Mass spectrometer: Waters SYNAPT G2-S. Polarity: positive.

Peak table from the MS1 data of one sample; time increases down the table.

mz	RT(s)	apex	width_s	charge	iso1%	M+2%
536.788	658	2.5e2	31	-	-	-
498.899	658	2.5e2	159	-	-	-
184.112	658	2.3e2	80	-	-	-
420.885	658	2.2e2	44	-	-	-
187.096	663	5.0e2	41	-	-	-
318.124	663	4.1e2	195	-	-	-
172.152	663	2.5e2	56	-	-	-
682.787	663	2.3e2	84	-	-	-
378.123	663	1.6e2	31	-	-	-
256.263	666	2.4e2	20	-	-	-
632.781	666	1.9e2	36	-	-	-
164.127	666	1.9e2	36	-	-	-
286.951	666	1.4e2	28	-	-	-
383.126	671	9.9e2	28	-	-	-
165.114	671	8.2e2	32	-	-	-
220.110	671	3.6e2	75	-	-	-
514.867	671	3.4e2	56	-	-	-
287.145	671	2.8e2	67	-	-	-
182.191	671	2.7e2	108	-	-	-
366.139	671	2.4e2	111	-	-	-
572.830	671	2.2e2	24	-	-	-
609.259	671	2.2e2	32	-	-	-
368.423	671	2.0e2	52	-	-	-
708.806	671	1.9e2	31	-	-	-
367.151	674	1.2e3	24	-	-	-
399.099	674	6.0e2	23	-	-	-
766.749	674	3.1e2	64	-	-	-
465.167	674	2.8e2	31	-	-	-
173.107	674	2.7e2	28	-	-	-
355.280	674	2.7e2	31	-	-	-
207.125	674	2.3e2	44	-	-	-
549.196	674	2.2e2	67	-	-	-
152.107	674	2.0e2	32	-	-	-
685.433	679	2.3e3	12	-	-	-
292.072	679	3.5e2	75	-	-	-
412.845	679	3.3e2	72	-	-	-
304.301	679	3.1e2	59	-	-	-
656.795	679	3.0e2	31	-	-	-
426.823	679	2.8e2	56	-	-	-
122.072	679	2.8e2	80	-	-	-
681.273	679	2.8e2	72	-	-	-
259.079	679	2.4e2	47	-	-	-
228.233	679	1.9e2	56	-	-	-
218.112	679	1.7e2	32	-	-	-
233.078	683	7.3e2	83	-	-	-
153.102	683	4.3e2	239	-	-	-
303.105	683	4.2e2	151	-	-	-
224.031	683	4.0e2	36	-	-	-
283.224	683	2.5e2	36	-	-	-
267.099	683	1.9e2	56	-	-	-
808.731	683	1.6e2	36	-	-	-
201.109	686	4.0e2	95	-	-	-
274.170	686	3.7e2	41	-	-	-
355.285	686	3.1e2	47	-	-	-
190.108	686	2.5e2	41	-	-	-
251.125	686	2.5e2	83	-	-	-
345.184	686	2.3e2	39	-	-	-
257.099	686	2.1e2	47	-	-	-
343.169	686	1.8e2	31	-	-	-
435.166	686	1.7e2	24	-	-	-
243.083	686	1.5e2	28	-	-	-
168.139	691	3.3e2	87	-	-	-
206.884	691	2.6e2	39	-	-	-
204.124	691	2.5e2	28	-	-	-
141.984	691	2.4e2	28	-	-	-
359.204	691	2.3e2	47	-	-	-
421.316	691	2.2e2	39	-	-	-
818.761	694	4.0e2	28	-	-	-
559.088	694	3.2e2	39	-	-	-
301.139	694	2.9e2	28	-	-	-
192.137	694	2.8e2	35	-	-	-
206.127	694	2.3e2	36	-	-	-
181.115	694	2.0e2	28	-	-	-
200.117	694	1.8e2	31	-	-	-
262.180	699	3.1e2	95	-	-	-
445.165	699	2.9e2	32	-	-	-
141.102	699	2.9e2	36	-	-	-
126.066	699	2.1e2	32	-	-	-
612.182	699	1.9e2	16	-	-	-
191.030	699	1.9e2	31	-	-	-
218.138	699	1.4e2	28	-	-	-
357.146	702	1.2e3	36	-	-	-
396.869	702	3.0e2	36	-	-	-
441.107	702	2.7e2	39	-	-	-
485.305	702	2.6e2	32	-	-	-
152.082	702	2.6e2	41	-	-	-
164.106	702	2.6e2	115	-	-	-
261.074	702	2.5e2	103	-	-	-
121.076	702	2.2e2	147	-	-	-
127.087	702	2.2e2	68	-	-	-
375.121	702	1.7e2	31	-	-	-
178.158	702	1.7e2	28	-	-	-
656.786	702	1.6e2	28	-	-	-
151.123	707	4.9e2	103	-	-	-
216.127	707	4.6e2	159	-	-	-
698.776	707	4.6e2	28	-	-	-
606.779	707	2.5e2	67	-	-	-
173.107	707	2.4e2	24	-	-	-
177.138	707	2.3e2	111	-	-	-
572.836	707	2.1e2	56	-	-	-
398.242	710	2.2e2	64	-	-	-
637.248	710	2.0e2	36	-	-	-
616.808	710	1.8e2	43	-	-	-
779.149	714	8.7e2	24	1	75	66
389.094	714	7.2e2	49	-	-	-
329.191	714	2.5e2	52	-	-	-
380.898	714	2.3e2	83	-	-	-
520.816	714	2.1e2	59	-	-	-
104.070	714	2.1e2	87	-	-	-
274.100	714	2.1e2	28	-	-	-
373.120	718	9.4e2	39	1	39	-
109.076	718	7.8e2	147	-	-	-
230.248	718	7.6e2	179	-	-	-
245.136	718	5.0e2	44	-	-	-
245.115	718	3.8e2	88	-	-	-
305.153	718	3.6e2	31	-	-	-
187.143	718	2.7e2	31	-	-	-
366.238	718	2.5e2	24	-	-	-
164.144	718	2.2e2	72	-	-	-
831.678	718	2.2e2	32	-	-	-
132.080	718	1.9e2	43	-	-	-
370.869	718	1.8e2	15	-	-	-
172.113	718	1.8e2	64	-	-	-
230.140	722	3.3e2	44	-	-	-
468.808	722	3.1e2	39	-	-	-
452.828	722	3.0e2	39	-	-	-
509.196	722	3.0e2	118	-	-	-
400.214	722	2.7e2	64	-	-	-
361.247	722	2.6e2	56	-	-	-
782.141	722	2.3e2	24	-	-	-
232.170	722	1.9e2	41	-	-	-
826.717	722	1.7e2	44	-	-	-
245.149	722	1.6e2	47	-	-	-
289.067	727	8.2e2	75	-	-	-
280.096	727	3.4e2	103	-	-	-
204.125	727	3.1e2	24	-	-	-
386.840	727	2.3e2	47	-	-	-
286.953	727	2.3e2	32	-	-	-
428.818	727	2.0e2	36	-	-	-
145.985	727	1.9e2	32	-	-	-
205.146	727	1.8e2	36	-	-	-
181.133	727	1.7e2	103	-	-	-
562.790	730	3.1e2	39	-	-	-
304.301	730	2.7e2	39	-	-	-
231.098	730	2.5e2	64	-	-	-
259.093	730	2.4e2	24	-	-	-
113.071	730	2.2e2	64	-	-	-
160.096	730	2.1e2	56	-	-	-
220.112	735	4.6e2	80	-	-	-
139.087	735	4.3e2	115	-	-	-
457.271	735	3.7e2	84	-	-	-
357.142	735	3.2e2	20	-	-	-
740.751	735	3.1e2	59	-	-	-
162.128	735	2.9e2	23	-	-	-
313.233	735	2.9e2	56	-	-	-
192.910	735	2.3e2	106	-	-	-
313.213	735	2.2e2	28	-	-	-
356.192	735	2.1e2	56	-	-	-
136.076	735	1.9e2	28	-	-	-
179.154	735	1.8e2	33	-	-	-
688.737	735	1.5e2	39	-	-	-
122.096	738	1.1e3	116	-	-	-
766.760	738	3.7e2	124	-	-	-
255.121	738	3.6e2	95	-	-	-
609.262	738	3.4e2	43	-	-	-
593.222	738	3.3e2	56	-	-	-
141.103	738	2.8e2	69	-	-	-
163.086	738	2.8e2	28	-	-	-
100.076	738	1.9e2	88	-	-	-
166.951	738	1.8e2	31	-	-	-
179.064	741	1.2e3	248	-	-	-
255.119	741	4.0e2	83	-	-	-
504.846	741	2.4e2	52	-	-	-
639.262	741	2.0e2	56	-	-	-
159.092	741	1.9e2	28	-	-	-
208.143	741	1.7e2	36	-	-	-
357.240	741	1.3e2	16	-	-	-
761.569	746	4.6e2	28	1	74	-
227.125	746	4.4e2	56	-	-	-
276.872	746	4.2e2	52	-	-	-
155.155	746	3.3e2	119	-	-	-
164.128	746	3.3e2	59	-	-	-
167.080	746	3.2e2	146	-	-	-
782.731	746	3.1e2	95	-	-	-
174.103	746	3.0e2	167	-	-	-
682.787	746	2.6e2	47	-	-	-
373.221	746	2.1e2	44	-	-	-
382.113	746	1.6e2	28	-	-	-
137.107	750	9.8e2	215	-	-	-
150.103	750	8.5e2	143	-	-	-
216.129	750	4.8e2	16	-	-	-
337.104	750	4.0e2	100	-	-	-
178.134	750	3.8e2	84	-	-	-
145.105	750	3.4e2	44	-	-	-
347.131	750	3.2e2	179	-	-	-
445.166	750	2.9e2	28	-	-	-
189.051	750	2.6e2	64	-	-	-
173.108	750	2.5e2	48	-	-	-
421.232	750	2.5e2	56	-	-	-
714.737	750	2.3e2	31	-	-	-
